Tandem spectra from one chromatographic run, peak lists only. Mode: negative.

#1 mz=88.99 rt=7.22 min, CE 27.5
88.87 100

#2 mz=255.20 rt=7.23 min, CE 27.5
78.92 3
122.77 4
140.93 7
211.12 7
213.32 5
214.25 3
231.87 3
232.83 9
236.15 41
237.05 100
238.12 10
244.92 19
245.67 45
246.91 9
255.27 16

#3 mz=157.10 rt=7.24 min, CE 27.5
59.08 1
99.02 1
100.85 4
111.02 1
111.97 1
113.02 6
114.93 1
128.04 1
137.96 1
138.91 8
156.98 100

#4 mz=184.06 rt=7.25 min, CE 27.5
57.00 16
69.04 12
71.11 5
86.90 3
89.00 51
92.94 4
96.98 11
100.95 16
109.09 18
113.02 14
121.01 14
123.17 6
125.01 5
128.22 5
132.10 3
137.27 3
139.05 100
140.20 13
141.14 8
146.89 3
152.27 9
155.07 11
161.57 9
165.05 89
166.08 21
167.07 4

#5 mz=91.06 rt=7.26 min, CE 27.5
58.96 5
71.04 7
88.97 3
90.91 100

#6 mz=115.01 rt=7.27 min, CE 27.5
59.00 1
70.81 2
96.93 2
115.08 100

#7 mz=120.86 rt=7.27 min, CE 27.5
76.88 3
93.02 1
100.98 1
102.87 1
121.03 100

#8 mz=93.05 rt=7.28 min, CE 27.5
92.96 100

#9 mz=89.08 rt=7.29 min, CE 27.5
57.06 1
59.04 1
88.84 100

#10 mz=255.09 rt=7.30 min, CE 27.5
112.86 5
136.88 5
169.24 7
176.98 4
198.78 10
210.82 17
212.58 8
214.94 10
225.30 4
227.94 5
233.48 19
235.46 13
236.11 6
236.91 100
237.97 11
241.00 5
244.90 44
246.58 3
255.24 31

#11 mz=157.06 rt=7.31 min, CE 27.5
59.03 1
83.98 1
94.89 1
99.03 1
111.05 1
112.99 6
125.07 1
127.06 1
128.09 1
138.01 1
139.01 4
157.07 100

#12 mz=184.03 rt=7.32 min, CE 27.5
65.67 3
68.99 47
86.97 11
88.95 97
93.13 19
97.06 4
97.78 7
108.91 16
113.12 4
121.13 11
123.10 9
124.99 5
139.08 93
139.96 23
141.11 6
141.83 8
146.46 3
153.29 18
153.94 8
155.05 21
163.05 4
163.97 6
165.07 100
166.30 6
167.91 4

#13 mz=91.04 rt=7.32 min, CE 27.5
59.01 4
70.83 10
88.96 5
90.91 100

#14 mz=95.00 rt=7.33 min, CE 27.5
77.07 1
94.91 100

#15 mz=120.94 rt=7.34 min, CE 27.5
76.99 6
93.00 1
100.93 1
120.92 100

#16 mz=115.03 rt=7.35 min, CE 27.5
71.03 1
96.93 2
114.94 100

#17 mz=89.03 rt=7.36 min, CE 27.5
59.00 1
88.90 100

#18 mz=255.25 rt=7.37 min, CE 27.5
209.13 4
211.02 10
225.10 9
233.14 3
233.99 14
236.84 100
237.87 10
239.89 6
245.17 25
245.99 30
246.95 20
255.22 16

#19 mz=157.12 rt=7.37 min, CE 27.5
94.97 1
97.01 2
99.95 1
101.01 1
110.94 1
113.01 14
114.06 1
128.87 2
134.83 1
138.93 4
156.99 100

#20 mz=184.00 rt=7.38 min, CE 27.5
68.86 14
72.69 11
89.03 66
93.04 3
97.06 5
100.98 15
108.85 14
110.94 4
114.00 3
121.21 6
124.74 5
126.05 6
137.12 4
139.04 100
140.04 26
152.96 10
155.12 16
156.91 4
164.88 95
166.00 28
168.02 9

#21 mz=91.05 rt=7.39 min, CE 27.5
58.96 5
70.96 7
88.91 5
90.90 100

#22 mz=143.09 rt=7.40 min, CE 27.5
97.05 1
98.07 1
98.97 5
99.95 1
102.94 1
113.05 1
114.08 2
114.97 1
124.02 2
125.03 4
142.95 100

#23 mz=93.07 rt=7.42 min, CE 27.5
93.00 100

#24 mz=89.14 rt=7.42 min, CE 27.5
88.04 9
88.91 100

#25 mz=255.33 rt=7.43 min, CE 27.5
211.26 28
212.09 6
213.13 4
226.06 6
226.89 3
227.57 17
233.19 4
233.96 3
236.33 25
236.96 100
238.21 9
242.55 10
245.25 15
246.03 60
247.06 10
255.15 60

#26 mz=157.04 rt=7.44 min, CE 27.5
85.06 1
86.97 3
96.95 1
101.10 1
111.14 1
112.04 1
112.94 4
114.11 2
127.33 2
127.99 1
129.08 1
139.13 5
157.07 100

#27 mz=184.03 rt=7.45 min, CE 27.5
69.06 7
84.93 4
88.98 97
92.05 4
95.94 5
97.08 5
100.85 9
109.12 13
112.91 7
123.07 7
124.96 3
138.99 73
140.08 15
141.16 6
151.09 4
152.91 4
155.08 12
165.01 100
166.01 10
175.97 7

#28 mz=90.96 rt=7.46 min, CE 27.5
58.96 7
71.02 11
88.93 3
90.99 100

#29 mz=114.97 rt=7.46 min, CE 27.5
59.05 1
96.90 1
115.01 100

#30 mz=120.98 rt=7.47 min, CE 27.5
77.08 1
120.90 100

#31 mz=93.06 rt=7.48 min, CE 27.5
92.86 100

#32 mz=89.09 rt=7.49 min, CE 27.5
87.99 8
89.02 100

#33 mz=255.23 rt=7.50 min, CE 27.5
139.16 5
184.13 11
194.53 4
198.99 15
210.98 21
212.16 10
213.11 8
233.08 10
233.77 19
237.00 100
238.23 11
240.31 3
242.71 3
245.12 4
246.24 43
247.02 29
255.27 68

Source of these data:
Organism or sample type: Rattus norvegicus
Mass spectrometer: Thermo Q Exactive Orbitrap
Method: negative mode, reversed phase C18-PFP
Material: brain tissue
Sample: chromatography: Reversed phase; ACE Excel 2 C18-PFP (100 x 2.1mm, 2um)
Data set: Cocaine administration and withdrawal
Accession: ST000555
